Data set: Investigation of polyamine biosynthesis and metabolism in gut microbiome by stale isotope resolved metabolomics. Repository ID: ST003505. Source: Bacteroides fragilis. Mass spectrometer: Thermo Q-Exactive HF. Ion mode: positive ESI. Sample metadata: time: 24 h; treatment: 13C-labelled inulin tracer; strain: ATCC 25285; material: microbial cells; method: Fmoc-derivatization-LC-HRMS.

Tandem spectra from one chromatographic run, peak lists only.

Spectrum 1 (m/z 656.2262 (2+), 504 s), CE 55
strong (>30%): 178.078 179.086
medium (5-30%): 180.089 186.008 204.018 364.086
weak (<5%): 209.024 304.865

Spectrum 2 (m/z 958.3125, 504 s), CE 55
strong (>30%): 132.024 159.071 178.078 179.086
medium (5-30%): 120.024 122.040 134.039 150.034 180.089
weak (<5%): 157.055 158.039 173.050 175.066 185.050

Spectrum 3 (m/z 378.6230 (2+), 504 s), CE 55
strong (>30%): 178.078 179.086
medium (5-30%): 180.089 241.054 253.054 273.044
weak (<5%): 271.064 304.868

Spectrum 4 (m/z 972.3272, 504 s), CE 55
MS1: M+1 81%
strong (>30%): 164.050 178.078 179.086 199.066
medium (5-30%): 132.024 138.071 180.089 187.066 190.029 208.040 217.077
weak (<5%): 97.008 146.039 173.087 189.082 200.050 241.054 273.044

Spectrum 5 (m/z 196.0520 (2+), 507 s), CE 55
strong (>30%): 56.966 178.078 179.086
medium (5-30%): 97.992 128.002 146.013 153.070 164.023 167.086 177.070 180.089 182.034
weak (<5%): 152.062 168.089

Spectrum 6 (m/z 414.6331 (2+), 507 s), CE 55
strong (>30%): 178.078 179.086
medium (5-30%): 164.023 180.089 182.034
weak (<5%): 128.002 241.054 273.043

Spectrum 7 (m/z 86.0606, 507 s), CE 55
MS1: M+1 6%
strong (>30%): 86.061
medium (5-30%): 69.034
weak (<5%): 53.003 68.050

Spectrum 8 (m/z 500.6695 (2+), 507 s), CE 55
strong (>30%): 178.078 179.086 186.008
medium (5-30%): 86.061 120.081 180.089 204.018
weak (<5%): 132.066 161.012 167.997 209.024 364.085

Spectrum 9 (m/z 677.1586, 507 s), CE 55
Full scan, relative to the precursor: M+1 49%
strong (>30%): 56.966 165.070 178.078 179.086 186.008 204.018 231.092
medium (5-30%): 161.012 164.050 180.089 187.011 205.022 209.024 232.096 239.016 264.011 268.990 269.026

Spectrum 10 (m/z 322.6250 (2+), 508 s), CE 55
strong (>30%): 178.078 179.086
medium (5-30%): 165.070 180.089 201.091 219.102 245.081
weak (<5%): 202.076 227.070

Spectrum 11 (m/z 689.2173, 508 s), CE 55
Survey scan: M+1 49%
strong (>30%): 56.966 179.086 186.008 204.018
medium (5-30%): 143.002 160.028 161.012 167.997 175.028 178.078 180.089 200.023 209.024 218.034 227.034 245.108
weak (<5%): 193.039 222.029

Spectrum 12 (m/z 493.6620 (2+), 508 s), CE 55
strong (>30%): 178.078 179.086 186.008 204.018
medium (5-30%): 180.089
weak (<5%): 86.061 160.028 161.012 167.997 203.286 209.024 241.054 245.081 253.054 271.064 273.043 364.086

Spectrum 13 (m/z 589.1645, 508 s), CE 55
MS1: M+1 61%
strong (>30%): 56.966 146.997 178.078 179.086 241.054 253.054 255.033 271.064 273.044
medium (5-30%): 100.991 128.986 164.050 190.002 208.013 223.043 259.064 291.054 296.060

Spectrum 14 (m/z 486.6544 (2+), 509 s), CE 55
strong (>30%): 178.078 179.086
medium (5-30%): 180.089 190.003 208.013 241.054 253.054 271.064 273.043 368.081
weak (<5%): 128.986 146.997 164.023 255.033 350.070

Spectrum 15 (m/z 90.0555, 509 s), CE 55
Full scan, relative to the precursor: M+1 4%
strong (>30%): 61.030 68.953 72.938 87.005 90.055

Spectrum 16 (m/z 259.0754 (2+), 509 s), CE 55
strong (>30%): 178.078 179.086
medium (5-30%): 99.971 180.089 241.054 253.054 255.033 271.064 273.044
weak (<5%): 56.966 117.982 204.610 223.043 242.057 274.048 291.055

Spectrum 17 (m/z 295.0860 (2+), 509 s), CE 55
strong (>30%): 178.078 179.086
medium (5-30%): 56.966 128.002 146.012 164.023 180.089 182.034 241.054 253.054 255.033 271.064 273.044
weak (<5%): 97.992 204.349 259.065 291.055 304.873

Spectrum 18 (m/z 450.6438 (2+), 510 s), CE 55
strong (>30%): 178.078 179.086
medium (5-30%): 180.089 253.054 273.044
weak (<5%): 110.072 164.023 190.002 241.054 245.081 271.064 368.081

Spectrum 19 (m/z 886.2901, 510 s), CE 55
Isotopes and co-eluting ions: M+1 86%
strong (>30%): 132.024 178.078 179.086
medium (5-30%): 120.024 122.039 134.039 150.034 159.071 180.089
weak (<5%): 157.056 158.039 173.050 175.066 202.225 304.868

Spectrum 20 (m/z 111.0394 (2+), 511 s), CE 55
strong (>30%): 69.034 69.071 70.943 203.084 203.096
medium (5-30%): 51.334 65.555 65.719 68.201 68.280 68.378 73.999 78.995 96.531 97.010 99.666 105.536 150.579

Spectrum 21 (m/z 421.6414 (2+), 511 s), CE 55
strong (>30%): 178.078 179.086
medium (5-30%): 160.028 178.039 180.089 186.008 204.018 263.081
weak (<5%): 142.018 209.024 364.086

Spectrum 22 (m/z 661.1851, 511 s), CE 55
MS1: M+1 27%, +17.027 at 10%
strong (>30%): 164.050 178.078 179.086 241.054 273.044
medium (5-30%): 56.966 100.991 146.997 180.089 187.066 190.002 190.029 199.066 208.013 253.054 255.033 259.064 271.064

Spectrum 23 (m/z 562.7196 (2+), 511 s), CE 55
strong (>30%): 178.078 179.086
medium (5-30%): 165.070 180.089 299.128 324.123 342.134
weak (<5%): 241.054 273.044 281.117

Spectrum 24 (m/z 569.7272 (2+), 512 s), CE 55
strong (>30%): 178.078 179.086
medium (5-30%): 180.089 186.008 204.018 299.129 324.123 342.134
weak (<5%): 160.028

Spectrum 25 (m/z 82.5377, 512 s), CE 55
strong (>30%): 56.966 71.030
medium (5-30%): 55.055 70.953 79.019 80.035 80.058

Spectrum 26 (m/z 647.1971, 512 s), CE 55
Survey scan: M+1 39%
strong (>30%): 132.024 178.078 179.086
medium (5-30%): 120.024 122.039 134.039 150.034 159.071 180.089
weak (<5%): 157.055 158.039 185.050

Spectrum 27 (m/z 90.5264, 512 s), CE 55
strong (>30%): 56.506 57.568 58.596 60.508 60.860 67.342 77.409 78.916 80.665

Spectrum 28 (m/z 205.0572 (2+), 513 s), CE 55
strong (>30%): 120.045 149.024 178.078 179.086 180.089 304.879
medium (5-30%): 56.966 63.259 65.710 80.801 84.276 104.909 113.964 120.081 121.028 130.066 147.914 391.202

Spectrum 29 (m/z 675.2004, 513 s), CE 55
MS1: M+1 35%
strong (>30%): 56.966 178.078 179.086 186.008 204.018 231.092
medium (5-30%): 143.002 160.028 161.012 164.050 167.997 178.066 180.089 209.024 227.034
weak (<5%): 179.023 187.102 189.046

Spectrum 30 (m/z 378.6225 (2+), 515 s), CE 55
strong (>30%): 178.078 179.086
medium (5-30%): 175.028 180.089 200.023 241.054 253.054 271.064 273.044
weak (<5%): 56.966 204.403 218.034 255.033

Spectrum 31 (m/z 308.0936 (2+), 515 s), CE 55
strong (>30%): 178.078 179.086
medium (5-30%): 56.966 154.018 172.028 180.089 190.039 208.049 241.054 255.033 273.044 292.101
weak (<5%): 259.065 291.055 304.878

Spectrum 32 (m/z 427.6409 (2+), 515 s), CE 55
strong (>30%): 178.078 179.086
medium (5-30%): 172.028 180.089 190.039 205.113 241.054 273.043 292.101
weak (<5%): 154.018 187.102 208.049 253.054 255.033 304.870 324.091

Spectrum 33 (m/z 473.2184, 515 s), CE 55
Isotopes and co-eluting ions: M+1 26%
strong (>30%): 178.078 179.086
medium (5-30%): 110.072 180.089

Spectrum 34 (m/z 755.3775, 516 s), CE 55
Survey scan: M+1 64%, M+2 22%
strong (>30%): 167.116 178.078 179.086 389.183
medium (5-30%): 70.066 76.886 76.899 77.010 165.070 180.089 211.106 224.853 304.880 320.047 339.722 390.187 495.688 653.350

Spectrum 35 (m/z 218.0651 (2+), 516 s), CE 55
strong (>30%): 178.078 179.086 180.089
medium (5-30%): 56.966 68.050 70.066 84.081 114.055 141.995 160.006 165.070 177.070 202.437 203.143 304.870
weak (<5%): 145.004 164.024 241.016

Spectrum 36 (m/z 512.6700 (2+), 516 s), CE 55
strong (>30%): 178.078 179.086
medium (5-30%): 114.055 180.089 241.054 253.054 255.033 259.064 271.064 273.044 291.054 292.101 324.091
weak (<5%): 116.071 223.043 376.086 394.096

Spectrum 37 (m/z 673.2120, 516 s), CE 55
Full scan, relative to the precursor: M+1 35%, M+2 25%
strong (>30%): 178.078 179.086
medium (5-30%): 70.066 132.024 134.039 148.055 158.039 176.050 180.089 185.087
weak (<5%): 211.066 229.077

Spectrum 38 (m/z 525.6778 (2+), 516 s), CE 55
strong (>30%): 178.078 179.086 273.043
medium (5-30%): 114.055 116.071 180.089 223.043 241.054 253.054 255.033 259.064 271.064 291.054 292.101 324.091
weak (<5%): 274.047 310.112 394.096

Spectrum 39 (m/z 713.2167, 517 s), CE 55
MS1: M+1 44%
strong (>30%): 241.054 255.033 273.043
medium (5-30%): 56.966 165.070 172.028 178.078 179.086 223.043 253.054 259.064 264.070 271.028 271.064 291.054 292.101 296.060 324.091

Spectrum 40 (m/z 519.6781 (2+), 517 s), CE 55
strong (>30%): 178.078 179.086 186.008
medium (5-30%): 114.055 180.089 204.018 241.054 273.043
weak (<5%): 116.071 161.012 202.678 209.023 255.033 259.065 292.101

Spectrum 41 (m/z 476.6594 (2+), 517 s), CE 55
strong (>30%): 178.078 179.086
medium (5-30%): 180.089 241.054 273.043 292.101
weak (<5%): 70.066 253.054 255.033 259.064 271.064 291.054 324.091 394.096

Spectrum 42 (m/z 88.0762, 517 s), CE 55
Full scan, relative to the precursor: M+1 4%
strong (>30%): 88.076
weak (<5%): 54.974 70.066

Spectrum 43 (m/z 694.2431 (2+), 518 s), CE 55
strong (>30%): 178.078 179.086 241.054 273.043
medium (5-30%): 114.055 116.071 180.089 223.043 253.054 255.033 259.064 271.064 291.054 292.101 306.080 310.111 324.091 394.096

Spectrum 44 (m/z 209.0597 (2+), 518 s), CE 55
strong (>30%): 154.018 172.028 178.078 179.086
medium (5-30%): 56.966 136.007 153.070 180.089 181.065 190.039
weak (<5%): 70.066 124.007 188.023 195.044 203.297 209.060

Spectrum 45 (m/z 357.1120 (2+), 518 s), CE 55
strong (>30%): 178.078 179.086
medium (5-30%): 55.055 69.071 70.066 88.076 106.087 180.089 203.098 223.043 241.054 253.054 255.033 259.064 271.064 273.043 292.101 338.341

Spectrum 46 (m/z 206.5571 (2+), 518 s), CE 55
strong (>30%): 178.078 179.086 203.184 304.878
medium (5-30%): 65.555 71.237 71.292 74.228 74.236 83.269 88.022 95.086 116.053 141.995 180.089 193.419 258.697 283.636

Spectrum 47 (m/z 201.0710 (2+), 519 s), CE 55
strong (>30%): 178.078 179.086
medium (5-30%): 70.066 128.056 138.040 146.066 156.051 172.046 180.089 190.056 202.622
weak (<5%): 174.061 304.880

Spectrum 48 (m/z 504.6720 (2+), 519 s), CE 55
strong (>30%): 178.078 179.086
medium (5-30%): 70.066 180.089 241.054 255.033 259.064 273.043 292.101 324.091
weak (<5%): 172.028 190.039 253.054 271.064 291.054 310.112 394.097

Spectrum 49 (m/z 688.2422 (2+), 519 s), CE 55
strong (>30%): 178.078 179.086 273.043
medium (5-30%): 114.055 164.050 180.089 186.008 204.018 225.082 241.054 253.054 255.033 259.064 271.064 281.142 291.054 292.101 324.091

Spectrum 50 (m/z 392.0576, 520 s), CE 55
strong (>30%): 165.070
medium (5-30%): 139.979 149.024 178.078 179.086 180.089 239.015 268.990 271.005 288.047 308.073
weak (<5%): 166.073 166.079 252.995 255.010 287.000 322.053

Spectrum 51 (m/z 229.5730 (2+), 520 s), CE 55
strong (>30%): 172.028 178.078 179.086
medium (5-30%): 56.966 154.018 180.089 190.039 208.049
weak (<5%): 70.066 136.007 188.023 195.044 213.055

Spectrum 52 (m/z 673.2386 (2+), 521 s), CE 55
strong (>30%): 178.078 179.086
medium (5-30%): 114.055 158.039 180.089 241.054 255.033 259.064 273.043 292.101 324.091 394.097
weak (<5%): 116.071 253.054 265.165 271.064 274.047 291.054

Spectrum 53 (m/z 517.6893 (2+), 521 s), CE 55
strong (>30%): 178.078 179.086
medium (5-30%): 114.055 116.071 128.056 146.066 180.089 306.134 308.113
weak (<5%): 156.051 203.558 326.124

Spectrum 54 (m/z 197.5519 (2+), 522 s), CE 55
strong (>30%): 153.070 178.078 179.086
medium (5-30%): 56.966 70.066 140.047 152.062 154.018 154.073 172.028 180.089 190.039
weak (<5%): 67.055 99.081 141.070 141.995 169.065 195.044

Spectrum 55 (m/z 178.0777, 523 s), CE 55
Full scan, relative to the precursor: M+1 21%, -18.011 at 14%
strong (>30%): 178.078
weak (<5%): 176.062

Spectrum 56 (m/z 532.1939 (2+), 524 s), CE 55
strong (>30%): 178.078 179.086
medium (5-30%): 84.081 154.018 172.028 180.089 190.039 208.049 213.055 241.054 273.044 292.101 326.103
weak (<5%): 255.033 259.065 338.107 394.096

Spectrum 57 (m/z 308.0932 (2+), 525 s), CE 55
strong (>30%): 178.078 179.086
medium (5-30%): 56.966 84.081 154.018 165.070 172.029 180.089 190.039 208.049 241.054 273.044 292.101
weak (<5%): 74.024 167.086 206.501 213.055 275.086

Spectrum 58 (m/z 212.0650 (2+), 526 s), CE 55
strong (>30%): 122.084 178.078 179.086
medium (5-30%): 60.959 68.050 70.066 86.097 98.061 114.092 158.011 160.055 169.076 176.021 177.045 180.089 193.076 304.863 304.885

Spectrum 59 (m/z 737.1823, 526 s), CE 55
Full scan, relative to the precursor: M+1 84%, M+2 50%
strong (>30%): 165.070
medium (5-30%): 70.066 132.987 166.073 177.984 178.078 179.086 298.057
weak (<5%): 133.994 149.989 180.000 339.084

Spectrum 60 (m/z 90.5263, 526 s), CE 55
strong (>30%): 56.966 65.039 68.953 72.081 72.938 84.076 87.005
medium (5-30%): 53.057 63.020

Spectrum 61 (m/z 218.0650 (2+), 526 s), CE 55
strong (>30%): 141.995 178.078 179.086
medium (5-30%): 68.050 70.066 72.938 114.055 132.040 150.092 160.006 165.071 169.990 176.062 177.070 180.089 195.081 206.340 304.875

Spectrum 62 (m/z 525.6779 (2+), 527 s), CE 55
strong (>30%): 178.078 179.086 241.054 273.043
medium (5-30%): 114.055 116.071 180.089 223.043 253.054 255.033 259.064 271.064 291.054 292.101 324.091
weak (<5%): 274.047 310.111 394.096

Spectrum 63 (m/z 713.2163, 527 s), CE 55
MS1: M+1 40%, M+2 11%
strong (>30%): 241.054 255.033 273.043
medium (5-30%): 172.028 179.086 223.043 253.054 259.064 264.070 271.028 271.064 274.047 291.054 292.101 296.060 306.080 310.112 324.091

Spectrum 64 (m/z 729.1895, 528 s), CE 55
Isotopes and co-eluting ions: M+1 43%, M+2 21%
strong (>30%): 165.070 239.015
medium (5-30%): 139.979 166.078 178.078 179.086 223.021 252.995 255.010 268.990 271.005 287.000 288.047 308.073 320.037 322.053
weak (<5%): 157.990 181.065

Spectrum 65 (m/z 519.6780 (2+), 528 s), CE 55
strong (>30%): 178.078 179.086
medium (5-30%): 114.055 180.089 241.054 253.054 255.033 259.064 271.064 273.044 291.054 292.101 324.091
weak (<5%): 116.071 202.899 223.043 310.112 394.096

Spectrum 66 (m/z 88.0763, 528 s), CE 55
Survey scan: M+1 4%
strong (>30%): 88.076
weak (<5%): 87.064

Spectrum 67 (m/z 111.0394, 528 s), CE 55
strong (>30%): 60.957 68.953 69.071 70.942 88.953
medium (5-30%): 50.022 68.998 78.995 101.098 105.004

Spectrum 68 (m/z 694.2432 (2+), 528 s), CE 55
strong (>30%): 178.078 179.086 241.054 273.043
medium (5-30%): 114.055 116.071 180.089 223.043 253.054 255.033 259.064 271.064 291.054 292.101 310.112 324.091 394.096
weak (<5%): 306.080

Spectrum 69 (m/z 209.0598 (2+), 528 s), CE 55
strong (>30%): 154.018 172.028 178.078 179.086
medium (5-30%): 56.966 70.066 136.007 180.089 181.065 188.023 190.039
weak (<5%): 124.007 153.070

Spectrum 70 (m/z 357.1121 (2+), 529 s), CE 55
strong (>30%): 178.078 179.086 273.044
medium (5-30%): 180.089 223.043 241.054 253.053 255.033 259.064 292.101 324.091
weak (<5%): 70.066 88.076 271.028 271.064 291.054 306.080 310.111

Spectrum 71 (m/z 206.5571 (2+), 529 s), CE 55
strong (>30%): 178.079 179.086 203.297 304.876
medium (5-30%): 56.966 65.673 67.055 71.031 71.174 71.202 74.789 84.316 95.086 134.028 148.153 150.027 203.286 223.570

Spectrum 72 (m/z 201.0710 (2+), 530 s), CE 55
strong (>30%): 178.078 179.086
medium (5-30%): 128.056 138.040 146.066 156.051 172.046 180.089 190.056
weak (<5%): 68.050 70.066 154.028 157.052 174.062

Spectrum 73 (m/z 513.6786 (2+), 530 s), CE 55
strong (>30%): 178.078 179.086
medium (5-30%): 180.089 241.054 253.054 255.033 259.064 271.065 273.043 292.101
weak (<5%): 114.055 161.012 291.054 304.869

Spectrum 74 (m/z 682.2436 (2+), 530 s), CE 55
strong (>30%): 178.078 179.086
medium (5-30%): 114.055 180.089 241.054 253.054 255.033 259.064 271.064 273.043 291.054 292.101 324.091 394.096
weak (<5%): 116.071 242.057 310.112 376.086
